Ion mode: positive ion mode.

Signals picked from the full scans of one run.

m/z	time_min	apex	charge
791.6	126.09	1.9e5	-
794.9	126.09	1.9e5	-
507.5	126.14	3.5e5	-
437.0	126.14	3.5e5	-
1036.5	126.14	3.5e5	-
699.5	126.14	3.3e5	-
761.3	126.14	3.2e5	-
641.4	126.14	3.1e5	-
936.4	126.14	2.8e5	-
996.6	126.14	2.7e5	-
908.3	126.14	2.6e5	-
1034.1	126.14	2.6e5	-
691.6	126.14	2.6e5	-
781.4	126.14	2.5e5	-
763.8	126.14	2.2e5	-
431.4	126.14	2.2e5	-
1104.6	126.14	1.9e5	-
1410.6	126.14	1.9e5	1
640.5	126.18	3.4e5	-
1245.7	126.18	2.6e5	-
645.8	126.18	2.4e5	-
1102.7	126.18	2.4e5	-
907.3	126.18	2.1e5	-
932.4	126.18	2.0e5	-
926.5	126.18	2.0e5	-
651.8	126.23	3.3e5	-
1186.8	126.23	2.1e5	-
1095.1	126.23	2.1e5	-
434.0	126.23	2.0e5	-
435.2	126.23	2.0e5	-
649.7	126.28	3.1e5	-
423.1	126.28	2.8e5	-
636.2	126.28	2.5e5	-
372.2	126.28	2.5e5	-
1187.3	126.32	3.4e5	-
477.7	126.32	3.1e5	-
709.9	126.32	2.4e5	-
430.3	126.37	3.2e5	-
463.2	126.37	2.1e5	-
1262.9	126.37	2.0e5	-
1289.2	126.41	2.7e5	-
1230.2	126.41	2.0e5	-
596.8	126.45	2.8e5	-
579.3	126.45	2.0e5	-
632.2	126.45	2.0e5	-
821.3	126.45	2.0e5	-
403.3	126.45	1.9e5	-
1187.8	126.50	4.1e5	-
562.7	126.50	3.6e5	-
596.4	126.50	2.4e5	-
660.6	126.50	2.3e5	-
1174.7	126.50	1.9e5	-
1186.2	126.50	1.8e5	-
622.6	126.55	2.8e5	-
1291.2	126.55	2.7e5	-
369.3	126.55	2.2e5	-
364.1	126.55	2.1e5	-
402.2	126.60	2.3e5	-
623.7	126.60	2.2e5	-
675.6	126.60	2.1e5	-
359.3	126.65	2.1e5	-
354.2	126.65	1.9e5	-
422.2	126.69	2.8e5	-
391.4	126.69	2.5e5	-
703.1	126.69	2.5e5	-
1190.0	126.74	3.1e5	-
705.4	126.74	1.9e5	-
491.8	126.79	4.1e5	1
650.4	126.79	2.1e5	-
360.2	126.84	2.6e5	-
448.2	126.84	1.9e5	-
407.9	126.84	1.9e5	-
351.3	126.94	2.1e5	-
393.2	126.94	2.1e5	-
540.3	126.99	2.1e5	-
609.5	127.04	2.2e5	-
535.9	127.19	2.9e5	-
650.8	127.24	2.2e5	-
553.0	127.28	2.8e5	-
365.0	131.42	4.1e5	1
